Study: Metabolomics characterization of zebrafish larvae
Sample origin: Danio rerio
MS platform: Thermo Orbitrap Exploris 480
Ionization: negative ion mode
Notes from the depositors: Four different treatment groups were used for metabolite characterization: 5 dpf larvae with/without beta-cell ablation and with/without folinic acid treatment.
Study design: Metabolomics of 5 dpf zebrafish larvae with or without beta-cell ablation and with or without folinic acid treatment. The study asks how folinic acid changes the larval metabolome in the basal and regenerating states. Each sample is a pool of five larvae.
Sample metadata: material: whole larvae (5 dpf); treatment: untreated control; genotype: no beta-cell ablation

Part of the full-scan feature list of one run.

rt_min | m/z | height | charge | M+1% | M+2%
5.04 | 109.041 | 1.9e5 | - | - | -
5.04 | 112.988 | 1.4e5 | - | - | -
5.04 | 244.175 | 9.4e4 | - | - | -
5.04 | 257.206 | 7.3e4 | - | - | -
5.10 | 103.004 | 1.5e5 | - | - | -
5.10 | 103.015 | 9.4e4 | - | - | -
5.13 | 143.046 | 8.4e4 | - | - | -
5.15 | 144.049 | 6.2e5 | - | - | -
5.15 | 786.508 | 3.8e5 | 1 | 50 | -
5.15 | 220.065 | 7.6e4 | - | - | -
5.15 | 245.114 | 6.4e4 | - | - | -
5.16 | 116.929 | 4.3e5 | - | - | -
5.16 | 95.025 | 3.0e5 | - | - | -
5.16 | 109.041 | 2.0e5 | - | - | -
5.17 | 833.544 | 7.9e4 | 1 | 60 | -
5.18 | 227.104 | 8.2e4 | - | - | -
5.18 | 136.892 | 7.5e4 | - | - | -
5.19 | 134.047 | 3.2e5 | - | - | -
5.19 | 171.008 | 2.6e5 | - | - | -
5.19 | 293.052 | 1.1e5 | - | - | -
5.20 | 136.028 | 1.3e5 | - | - | -
5.20 | 135.038 | 6.0e4 | - | - | -
5.21 | 107.054 | 1.2e5 | - | - | -
5.21 | 173.005 | 1.1e5 | - | - | -
5.21 | 192.990 | 7.4e4 | - | - | -
5.24 | 103.015 | 1.0e5 | - | - | -
5.24 | 302.056 | 7.0e4 | - | - | -
5.26 | 143.033 | 4.3e5 | - | - | -
5.26 | 143.039 | 1.4e5 | - | - | -
5.26 | 181.072 | 8.8e4 | - | - | -
5.27 | 180.013 | 7.0e4 | - | - | -
5.28 | 99.030 | 1.2e5 | - | - | -
5.29 | 180.034 | 1.1e5 | - | - | -
5.30 | 171.043 | 6.5e4 | - | - | -
5.34 | 147.959 | 1.4e5 | - | - | -
5.34 | 314.209 | 7.3e4 | - | - | -
5.34 | 362.072 | 7.0e4 | - | - | -
5.35 | 92.034 | 4.6e5 | - | - | -
5.35 | 235.046 | 2.6e5 | - | - | -
5.35 | 261.128 | 1.2e5 | - | - | -
5.35 | 252.063 | 1.0e5 | - | - | -
5.35 | 204.022 | 5.9e4 | - | - | -
5.36 | 279.039 | 3.2e5 | 1 | 12 | -
5.36 | 220.084 | 2.5e5 | - | - | -
5.36 | 589.176 | 2.4e5 | 1 | 28 | -
5.36 | 89.007 | 1.9e5 | - | - | -
5.36 | 330.061 | 1.9e5 | 1 | 15 | 27
5.36 | 394.099 | 7.8e4 | - | - | -
5.36 | 352.043 | 6.8e4 | - | - | -
5.36 | 182.075 | 5.9e4 | - | - | -
5.37 | 363.075 | 6.1e4 | - | - | -
5.38 | 178.072 | 1.7e5 | - | - | -
5.38 | 239.078 | 7.3e4 | - | - | -
5.39 | 748.568 | 1.7e5 | - | - | -
5.39 | 215.073 | 6.1e4 | - | - | -
5.39 | 270.040 | 5.9e4 | - | - | -
5.40 | 141.989 | 1.3e5 | - | - | -
5.40 | 281.036 | 1.1e5 | - | - | -
5.42 | 79.030 | 7.0e5 | - | - | -
5.42 | 104.025 | 4.0e5 | - | - | -
5.42 | 73.030 | 2.3e5 | - | - | -
5.42 | 102.010 | 2.0e5 | - | - | -
5.42 | 89.021 | 6.0e4 | - | - | -
5.43 | 244.066 | 1.4e5 | - | - | -
5.43 | 141.019 | 7.4e4 | - | - | -
5.44 | 469.134 | 8.0e4 | - | - | -
5.45 | 254.087 | 3.0e5 | - | - | -
5.45 | 529.155 | 1.2e5 | 1 | 26 | -
5.45 | 290.072 | 9.0e4 | - | - | -
5.45 | 216.053 | 6.8e4 | - | - | -
5.46 | 235.060 | 2.4e5 | - | - | -
5.46 | 225.063 | 9.6e4 | - | - | -
5.46 | 286.127 | 9.1e4 | - | - | -
5.48 | 305.070 | 9.3e4 | - | - | -
5.48 | 227.059 | 6.3e4 | - | - | -
5.49 | 120.032 | 2.5e5 | - | - | -
5.49 | 201.057 | 2.3e5 | - | - | -
5.49 | 192.053 | 1.4e5 | - | - | -
5.49 | 80.002 | 1.3e5 | - | - | -
5.49 | 219.087 | 1.2e5 | - | - | -
5.49 | 299.075 | 1.2e5 | - | - | -
5.49 | 286.068 | 1.0e5 | - | - | -
5.49 | 234.079 | 9.1e4 | - | - | -
5.49 | 191.045 | 8.0e4 | - | - | -
5.49 | 553.152 | 7.0e4 | - | - | -
5.51 | 90.028 | 4.8e5 | - | - | -
5.51 | 281.051 | 2.1e5 | - | - | -
5.51 | 89.021 | 8.5e4 | - | - | -
5.52 | 348.092 | 2.2e5 | - | - | -
5.52 | 89.028 | 1.1e5 | - | - | -
5.52 | 290.063 | 1.0e5 | - | - | -
5.52 | 344.118 | 7.2e4 | - | - | -
5.52 | 263.041 | 7.1e4 | - | - | -
5.52 | 253.083 | 6.7e4 | - | - | -
5.52 | 115.021 | 6.3e4 | - | - | -
5.52 | 200.061 | 5.9e4 | - | - | -
5.54 | 333.094 | 2.2e5 | - | - | -
5.54 | 289.068 | 1.7e5 | - | - | -
5.54 | 297.059 | 7.8e4 | - | - | -
5.55 | 272.056 | 4.3e5 | 1 | 14 | -
5.55 | 236.104 | 1.2e5 | - | - | -
5.55 | 236.050 | 8.5e4 | - | - | -
5.55 | 235.987 | 7.0e4 | - | - | -
5.56 | 91.031 | 1.1e5 | - | - | -
5.56 | 141.019 | 7.6e4 | - | - | -
5.57 | 88.004 | 4.2e5 | - | - | -
5.57 | 94.005 | 1.1e5 | - | - | -
5.58 | 326.111 | 3.4e5 | 1 | 25 | -
5.58 | 264.074 | 2.0e5 | - | - | -
5.58 | 218.068 | 7.1e4 | - | - | -
5.58 | 844.562 | 7.1e4 | - | - | -
5.58 | 814.516 | 6.5e4 | - | - | -
5.58 | 300.092 | 6.2e4 | - | - | -
5.61 | 334.056 | 6.7e4 | - | - | -
5.62 | 189.040 | 7.2e5 | 1 | 9 | -
5.62 | 744.566 | 3.4e5 | 1 | 59 | -
5.62 | 838.560 | 3.0e5 | 1 | 46 | -
5.62 | 761.581 | 1.3e5 | - | - | -
5.62 | 186.046 | 1.2e5 | - | - | -
5.62 | 307.067 | 1.1e5 | - | - | -
5.62 | 234.048 | 6.5e4 | - | - | -
5.62 | 894.586 | 6.0e4 | - | - | -
5.63 | 399.128 | 7.2e5 | 1 | 18 | -
5.63 | 471.149 | 5.1e5 | 1 | 19 | -
5.63 | 824.544 | 4.5e5 | 1 | 66 | 27
5.63 | 304.067 | 2.4e5 | - | - | -
5.63 | 736.492 | 2.1e5 | 1 | 49 | -
5.63 | 747.565 | 1.7e5 | - | - | -
5.63 | 274.053 | 1.6e5 | - | - | -
5.63 | 457.134 | 1.4e5 | - | - | -
5.63 | 300.193 | 1.2e5 | - | - | -
5.63 | 89.028 | 1.1e5 | - | - | -
5.63 | 77.015 | 6.9e4 | - | - | -
5.63 | 798.548 | 6.1e4 | - | - | -
5.63 | 877.578 | 5.9e4 | - | - | -
5.64 | 187.042 | 5.1e5 | 1 | 9 | -
5.64 | 495.147 | 1.6e5 | - | - | -
5.64 | 190.052 | 1.6e5 | - | - | -
5.64 | 252.074 | 1.5e5 | - | - | -
5.64 | 172.958 | 1.2e5 | - | - | -
5.64 | 422.114 | 9.9e4 | - | - | -
5.64 | 868.570 | 9.7e4 | 1 | 53 | -
5.65 | 126.965 | 3.1e5 | - | - | -
5.65 | 294.038 | 1.4e5 | - | - | -
5.66 | 236.063 | 3.8e5 | - | - | -
5.66 | 198.019 | 9.4e4 | - | - | -
5.67 | 90.028 | 4.7e5 | - | - | -
5.69 | 318.082 | 8.3e4 | - | - | -
5.69 | 421.110 | 7.7e4 | - | - | -
5.71 | 253.050 | 7.0e4 | - | - | -
5.71 | 188.951 | 5.9e4 | - | - | -
5.72 | 172.044 | 1.3e5 | - | - | -
5.72 | 342.050 | 8.4e4 | - | - | -
5.74 | 423.138 | 1.0e5 | - | - | -
5.74 | 160.038 | 8.7e4 | - | - | -
5.74 | 293.151 | 8.0e4 | - | - | -
5.74 | 410.133 | 6.9e4 | - | - | -
5.75 | 95.025 | 3.0e5 | - | - | -
5.75 | 164.058 | 3.0e5 | 1 | 10 | -
5.75 | 397.116 | 1.1e5 | - | - | -
5.76 | 173.047 | 7.1e5 | - | - | -
5.76 | 410.095 | 7.2e4 | - | - | -
5.78 | 88.004 | 4.1e5 | - | - | -
5.78 | 388.112 | 1.4e5 | - | - | -
5.78 | 797.544 | 1.0e5 | - | - | -
5.79 | 163.039 | 1.5e5 | - | - | -
5.79 | 325.092 | 7.0e4 | - | - | -
5.80 | 159.027 | 3.4e5 | - | - | -
5.80 | 177.041 | 7.9e4 | - | - | -
5.81 | 256.095 | 1.8e5 | - | - | -
5.82 | 788.522 | 1.0e5 | - | - | -
5.83 | 187.055 | 1.2e5 | - | - | -
5.83 | 265.100 | 8.1e4 | - | - | -
5.83 | 208.077 | 7.3e4 | - | - | -
5.84 | 209.080 | 5.2e5 | - | - | -
5.84 | 184.019 | 1.6e5 | - | - | -
5.84 | 159.034 | 1.1e5 | - | - | -
5.84 | 152.023 | 6.9e4 | - | - | -
5.84 | 96.020 | 6.3e4 | - | - | -
5.88 | 104.025 | 3.9e5 | 1 | 7 | -
5.88 | 241.108 | 1.7e5 | - | - | -
5.89 | 746.513 | 1.1e5 | - | - | -
5.89 | 746.579 | 8.1e4 | - | - | -
5.91 | 114.031 | 1.2e5 | - | - | -
5.91 | 248.060 | 8.9e4 | - | - | -
5.91 | 303.130 | 8.9e4 | - | - | -
5.92 | 140.010 | 8.0e4 | - | - | -
5.92 | 870.577 | 6.8e4 | - | - | -
5.93 | 103.015 | 1.1e5 | - | - | -
5.96 | 236.043 | 2.3e5 | 1 | 10 | -
5.96 | 782.581 | 1.3e5 | - | - | -
5.96 | 97.004 | 1.1e5 | - | - | -
5.96 | 874.579 | 9.5e4 | - | - | -
5.97 | 79.030 | 4.9e5 | - | - | -
5.97 | 114.031 | 1.5e5 | - | - | -
5.99 | 783.584 | 5.9e4 | - | - | -
6.00 | 158.034 | 7.6e4 | - | - | -
6.01 | 99.009 | 2.0e5 | - | - | -
6.01 | 114.031 | 1.6e5 | - | - | -
6.02 | 265.075 | 2.6e5 | - | - | -
